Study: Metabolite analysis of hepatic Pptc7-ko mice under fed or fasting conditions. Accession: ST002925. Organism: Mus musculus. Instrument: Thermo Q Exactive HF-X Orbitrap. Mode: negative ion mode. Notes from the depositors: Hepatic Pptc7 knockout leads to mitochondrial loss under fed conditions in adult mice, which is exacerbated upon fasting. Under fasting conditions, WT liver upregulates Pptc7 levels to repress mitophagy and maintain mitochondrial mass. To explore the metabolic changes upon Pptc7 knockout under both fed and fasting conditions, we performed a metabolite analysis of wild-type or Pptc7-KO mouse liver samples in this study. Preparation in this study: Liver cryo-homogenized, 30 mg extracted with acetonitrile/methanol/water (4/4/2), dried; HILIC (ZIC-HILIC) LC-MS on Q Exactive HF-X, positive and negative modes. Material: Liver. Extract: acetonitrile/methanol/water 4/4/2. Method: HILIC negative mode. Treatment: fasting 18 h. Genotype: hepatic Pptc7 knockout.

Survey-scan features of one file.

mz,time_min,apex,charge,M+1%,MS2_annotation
290.099,11.55,9.3e6,1,8,
191.019,11.56,3.7e7,1,7,Citric acid; C6H8O7 [M-H]-
440.028,11.56,2.9e7,1,14,
400.021,11.56,6.3e6,1,13,
322.044,11.57,3.4e7,1,10,
166.974,11.57,1.1e7,1,4,
244.952,11.57,6.9e6,-,-,
362.050,11.58,2.3e8,1,11,
535.084,11.58,2.4e7,2,42,
210.028,11.58,1.3e7,1,4,
96.969,11.61,3.0e8,1,0,
78.958,11.61,1.1e8,-,-,
194.946,11.61,5.4e7,-,-,
176.935,11.61,2.0e7,-,-,
196.894,11.61,6.8e6,-,-,
275.125,11.62,1.6e7,1,12,
178.972,11.62,9.1e6,-,-,
216.928,11.62,8.1e6,-,-,
314.880,11.64,2.8e7,-,-,
254.913,11.64,2.7e7,-,-,
374.846,11.64,1.6e7,1,14,
434.813,11.64,8.1e6,1,22,
96.959,11.66,9.8e6,-,-,
174.946,11.67,1.8e8,1,0,
242.079,11.67,2.9e7,1,7,C7H17NO6P-
316.116,11.67,2.9e7,1,11,C8H20NO6P [M+CH3COO]-
354.072,11.67,1.5e7,1,9,
175.946,11.68,9.0e6,-,-,
234.913,11.69,6.7e7,-,-,
252.924,11.70,1.0e8,-,-,
312.891,11.70,4.0e7,-,-,
330.901,11.70,3.1e7,1,15,
253.923,11.70,1.0e7,1,19,
348.912,11.70,9.1e6,1,15,
294.880,11.70,8.1e6,-,-,
372.857,11.70,7.0e6,1,19,
254.921,11.70,6.8e6,-,-,
235.913,11.70,6.4e6,1,21,
194.905,11.71,1.9e7,-,-,
390.868,11.71,1.1e7,1,17,
408.879,11.71,1.0e7,1,20,
259.022,11.72,6.5e6,1,7,
230.529,11.73,2.0e7,2,17,
189.051,11.73,1.1e7,1,6,
310.902,11.73,9.6e6,-,-,
292.891,11.73,8.3e6,-,-,
269.518,11.73,8.2e6,2,20,
235.953,11.75,1.1e7,-,-,
313.931,11.76,8.3e6,-,-,
232.924,11.78,3.2e7,-,-,
146.965,11.78,1.5e7,-,-,
305.068,11.83,5.7e7,2,25,
611.145,11.83,2.4e7,1,25,
324.046,11.84,2.2e7,2,24,
649.101,11.84,1.6e7,1,23,
343.024,11.84,1.3e7,2,23,
154.061,11.84,1.0e7,1,7,C6H9N3O2 [M-H]-
309.087,11.90,6.1e6,1,11,
156.990,11.95,7.0e8,1,4,
352.945,11.95,5.3e7,1,8,
254.968,11.95,3.5e7,1,6,
450.922,11.95,3.0e7,1,11,
548.899,11.95,1.1e7,1,14,
142.974,11.95,6.8e6,-,-,
434.947,11.98,8.4e6,1,10,
336.971,11.98,1.1e7,1,8,
238.993,12.08,1.5e7,1,7,
320.997,12.13,1.7e7,1,9,
141.016,12.14,7.7e8,1,4,
223.019,12.14,7.2e7,1,7,
305.023,12.14,4.2e7,1,9,
387.026,12.14,2.1e7,1,10,
403.000,12.14,1.1e7,1,12,
143.990,12.14,7.6e6,-,-,
469.029,12.14,7.1e6,1,11,
127.000,12.15,7.0e6,1,3,
124.001,12.15,6.7e6,-,-,
140.907,12.18,1.2e7,1,4,
253.086,12.48,7.4e6,1,8,C8H17N2O5S-
312.060,12.62,6.4e6,1,6,
140.011,12.86,6.4e7,-,-,
78.958,12.86,1.6e7,-,-,
217.989,12.86,9.4e6,-,-,
295.966,12.86,6.8e6,-,-,
222.014,12.86,6.3e6,-,-,
168.042,14.25,9.4e6,1,5,C4H11NO4P-
242.079,14.26,1.4e7,1,7,C7H17NO6P-
313.931,14.82,2.4e7,-,-,
391.908,14.99,1.1e7,1,29,
550.769,15.53,6.1e6,-,-,
154.947,15.55,2.5e7,-,-,
294.888,15.68,6.5e6,-,-,
311.901,15.95,1.2e7,-,-,
172.957,16.01,1.8e8,-,-,
232.924,16.01,1.2e8,-,-,
292.891,16.01,4.8e7,-,-,
370.868,16.01,4.5e7,-,-,
292.946,16.01,1.8e7,-,-,
208.934,16.01,1.3e7,-,-,
286.912,16.01,6.4e6,-,-,
234.921,16.37,1.3e7,-,-,
371.868,16.42,1.2e7,-,-,
508.812,16.42,9.8e6,-,-,
372.865,16.42,8.1e6,-,-,
293.891,16.62,9.4e6,-,-,
233.924,16.68,1.8e7,-,-,
174.954,17.06,1.3e7,-,-,
173.957,17.14,1.8e7,-,-,
145.097,17.26,4.0e7,1,7,
131.082,17.27,2.2e7,1,5,
155.001,17.81,2.0e8,-,-,
232.978,17.81,3.1e7,-,-,
235.953,17.81,2.0e7,-,-,
312.898,17.81,8.4e6,-,-,
310.902,17.82,6.2e7,-,-,
430.835,17.82,1.5e7,-,-,
156.000,18.91,1.1e7,-,-,
156.998,18.91,7.6e6,-,-,
94.980,19.78,3.2e7,-,-,
173.957,22.11,7.4e6,-,-,
434.861,22.12,1.9e7,-,-,
293.945,22.12,9.1e6,-,-,
234.928,22.12,6.9e6,-,-,
292.891,22.13,2.2e8,-,-,
370.868,22.13,8.4e7,1,25,
430.835,22.13,1.7e7,1,29,
572.805,22.13,7.1e6,1,35,
412.824,22.13,6.7e6,1,32,
508.812,22.13,6.4e6,1,35,
494.828,22.13,6.3e6,1,33,
172.957,22.14,6.9e7,-,-,
234.921,22.14,4.1e7,-,-,
312.898,22.14,3.5e7,-,-,
294.888,22.14,2.9e7,-,-,
274.880,22.14,7.8e6,-,-,
294.942,22.14,6.4e6,-,-,
232.924,22.14,3.9e8,-,-,
310.902,22.14,2.5e8,-,-,
292.946,22.14,6.3e7,-,-,
233.924,22.14,5.8e7,-,-,
311.901,22.14,4.9e7,-,-,
293.891,22.14,4.4e7,-,-,
154.947,22.14,1.6e7,-,-,
352.858,22.14,9.3e6,-,-,
112.985,22.16,6.2e6,-,-,
112.985,22.22,6.5e6,-,-,
112.985,22.26,6.4e6,-,-,
116.927,22.26,6.0e6,-,-,
255.233,22.27,3.8e7,1,18,
283.264,22.36,2.1e7,1,19,
82.953,22.39,1.2e7,-,-,
116.928,22.73,6.2e6,-,-,
314.928,22.84,1.2e7,-,-,
374.894,22.89,8.2e6,1,23,
146.965,22.94,7.1e7,-,-,
143.991,22.94,8.8e6,-,-,
